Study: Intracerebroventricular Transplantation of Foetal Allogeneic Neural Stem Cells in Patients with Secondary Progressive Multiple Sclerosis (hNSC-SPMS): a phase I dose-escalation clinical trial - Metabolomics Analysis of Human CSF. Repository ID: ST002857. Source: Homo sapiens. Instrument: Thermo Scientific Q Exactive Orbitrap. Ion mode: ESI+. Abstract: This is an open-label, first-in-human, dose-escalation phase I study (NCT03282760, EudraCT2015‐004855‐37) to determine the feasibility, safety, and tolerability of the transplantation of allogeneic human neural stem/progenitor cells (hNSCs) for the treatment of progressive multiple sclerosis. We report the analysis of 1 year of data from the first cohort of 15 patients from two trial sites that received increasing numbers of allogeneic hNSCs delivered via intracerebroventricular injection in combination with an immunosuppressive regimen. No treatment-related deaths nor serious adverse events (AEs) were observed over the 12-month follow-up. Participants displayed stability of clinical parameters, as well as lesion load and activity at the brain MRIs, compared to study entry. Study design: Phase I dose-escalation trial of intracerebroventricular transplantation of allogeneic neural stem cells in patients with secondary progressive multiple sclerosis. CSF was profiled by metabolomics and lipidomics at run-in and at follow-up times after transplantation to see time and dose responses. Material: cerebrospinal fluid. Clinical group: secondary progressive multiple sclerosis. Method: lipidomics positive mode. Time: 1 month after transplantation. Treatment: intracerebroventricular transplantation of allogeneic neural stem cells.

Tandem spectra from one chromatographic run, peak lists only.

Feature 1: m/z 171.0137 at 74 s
m/z = 54.974,59.029,59.050,72.045,89.071,110.067,171.014
norm. int. = 54,73,49,91,96,74,100

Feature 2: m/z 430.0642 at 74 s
m/z = 53.264,56.200,60.224,92.162,109.613,113.102,151.835,185.857
norm. int. = 68,67,75,90,83,91,83,100

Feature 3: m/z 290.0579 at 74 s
m/z = 60.271,64.378,66.692,68.275,113.609,229.176,258.451,258.559
norm. int. = 68,64,77,66,100,85,79,84

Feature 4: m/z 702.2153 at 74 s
m/z = 50.895,57.949,62.021,87.911,136.040,148.171,221.202,223.066,357.370,433.040,642.424
norm. int. = 62,69,68,78,72,84,83,100,84,86,84

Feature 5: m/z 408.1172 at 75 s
m/z = 73.048,91.058,311.029,342.997,344.976,359.029
norm. int. = 24,100,7,14,19,58

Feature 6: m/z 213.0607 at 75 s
m/z = 54.893,56.535,58.693,117.121,135.801,154.341,155.469,171.032
norm. int. = 42,40,36,44,43,45,46,100

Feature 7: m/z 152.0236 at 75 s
m/z = 54.340,59.596,60.158,78.856,93.093,98.644
norm. int. = 65,67,69,83,86,100

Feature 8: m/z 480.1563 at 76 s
m/z = 83.945,86.928,91.058,343.011,354.789,421.906
norm. int. = 46,48,100,52,54,71

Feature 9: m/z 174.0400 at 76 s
m/z = 52.675,57.153,62.544,116.515,118.477,120.114,123.104,125.485,153.348,168.568,169.034
norm. int. = 33,29,28,37,34,35,35,33,40,34,100

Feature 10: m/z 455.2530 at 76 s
m/z = 59.061,85.964,103.060,129.120,167.992,171.984,295.777
norm. int. = 100,58,56,54,59,72,66

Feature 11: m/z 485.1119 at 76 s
m/z = 68.085,98.097,136.977,394.224,470.195
norm. int. = 75,73,95,81,100

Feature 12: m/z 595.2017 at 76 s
m/z = 59.061,335.842,425.764,567.328
norm. int. = 81,100,100,96

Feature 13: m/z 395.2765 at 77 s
m/z = 79.972,91.080,128.010,329.382,386.992,395.276
norm. int. = 13,14,13,15,15,100

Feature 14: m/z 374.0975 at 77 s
m/z = 73.048,91.058,92.057,93.055,97.897,287.005,288.008,299.166,358.068
norm. int. = 26,100,20,29,10,13,49,12,23

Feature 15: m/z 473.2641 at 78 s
m/z = 59.061,275.334,288.743,291.341,307.891,376.336,392.039
norm. int. = 100,34,39,34,38,37,40

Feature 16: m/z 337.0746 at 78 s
m/z = 52.277,105.110,165.057,337.074
norm. int. = 6,6,8,100

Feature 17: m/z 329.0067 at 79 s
m/z = 57.408,77.159,81.612,81.816,104.993,120.575,175.739,227.023,229.001
norm. int. = 8,10,10,10,100,10,12,52,13

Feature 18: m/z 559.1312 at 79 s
m/z = 180.780,218.886,394.985,422.743
norm. int. = 85,93,100,86

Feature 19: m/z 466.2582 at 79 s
m/z = 54.050,63.970,77.915,191.107,287.888
norm. int. = 52,51,57,100,66

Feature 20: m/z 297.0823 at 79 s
m/z = 55.998,73.048,79.022,91.058,207.033,225.043,251.006,265.019,266.999,281.051,283.030
norm. int. = 2,11,2,23,2,16,2,4,21,27,100

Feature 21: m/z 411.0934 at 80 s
m/z = 82.890,104.993,225.768,274.858,411.094
norm. int. = 2,3,2,2,100

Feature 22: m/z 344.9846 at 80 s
m/z = 67.077,104.993,104.999,243.299,261.031,303.058
norm. int. = 15,78,18,19,100,22

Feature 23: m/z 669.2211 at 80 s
m/z = 59.061,60.046,72.007,163.081,353.931,451.154,517.478
norm. int. = 100,65,78,68,89,76,77

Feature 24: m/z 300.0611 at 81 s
m/z = 187.053,212.859,282.053,284.029,286.029,300.062
norm. int. = 3,3,5,6,12,100

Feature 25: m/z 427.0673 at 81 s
m/z = 59.045,121.834,135.908,145.068,187.931,406.071
norm. int. = 76,86,97,96,87,100

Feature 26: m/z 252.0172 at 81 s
m/z = 59.877,61.965,64.322,65.125,75.790,88.251,167.056,168.056
norm. int. = 20,23,23,25,26,30,64,100

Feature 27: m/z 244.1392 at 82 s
m/z = 66.912,88.899,95.132,101.009,119.019,124.025,125.926,137.030,142.035,160.046,161.066,163.903,179.076,184.083
norm. int. = 2,2,3,7,100,3,3,59,58,30,70,3,71,3

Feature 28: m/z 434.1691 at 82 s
m/z = 52.222,66.838,74.042,88.629,92.162,124.190,154.570,162.574,182.739,227.742,349.122
norm. int. = 77,73,73,82,76,84,100,84,90,82,84

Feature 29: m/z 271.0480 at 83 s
m/z = 66.844,67.121,69.710,82.333,106.419,116.657,126.030,143.678,149.854,182.336,211.777
norm. int. = 72,70,73,81,83,91,82,87,100,96,83

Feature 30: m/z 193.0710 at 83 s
m/z = 50.081,113.013,169.037,169.052
norm. int. = 22,24,49,100

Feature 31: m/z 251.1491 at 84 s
m/z = 75.045,135.081,149.045,152.961,167.055,209.103
norm. int. = 4,4,13,4,100,19

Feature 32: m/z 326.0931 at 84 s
m/z = 86.984,89.968,251.920,261.030
norm. int. = 14,13,18,100

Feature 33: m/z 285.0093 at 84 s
m/z = 61.891,86.927,195.035,225.043,225.062,226.043,227.021,227.041,229.020,252.979,261.031
norm. int. = 6,6,7,100,43,12,19,82,10,8,14

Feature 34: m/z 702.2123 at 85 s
m/z = 126.921,169.841,536.770,571.463
norm. int. = 93,95,90,100

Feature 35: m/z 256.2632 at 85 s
m/z = 59.979,59.982,82.094,94.102,173.118,183.215,198.770,256.263
norm. int. = 40,44,46,46,55,52,49,100

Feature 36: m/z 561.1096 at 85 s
m/z = 56.063,57.976,86.013,100.927,129.979,561.110
norm. int. = 40,35,45,39,39,100

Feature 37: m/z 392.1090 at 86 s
m/z = 53.445,55.305,55.545,59.186,66.277,67.161,73.685,74.318,88.640,91.323,149.023,163.244,164.670,177.917,182.573,341.091
norm. int. = 69,69,88,72,85,79,77,87,77,93,97,100,93,94,90,100

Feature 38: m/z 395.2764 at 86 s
m/z = 53.957,55.894,59.008,113.138,173.867,241.913,395.275
norm. int. = 24,28,24,28,33,33,100

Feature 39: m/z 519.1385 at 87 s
m/z = 120.059,167.055,187.780,299.061,299.972
norm. int. = 43,50,44,100,44

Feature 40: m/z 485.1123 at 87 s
m/z = 71.301,80.663,96.677,147.292,170.839,194.292,205.798,485.118
norm. int. = 84,75,89,89,75,80,93,100
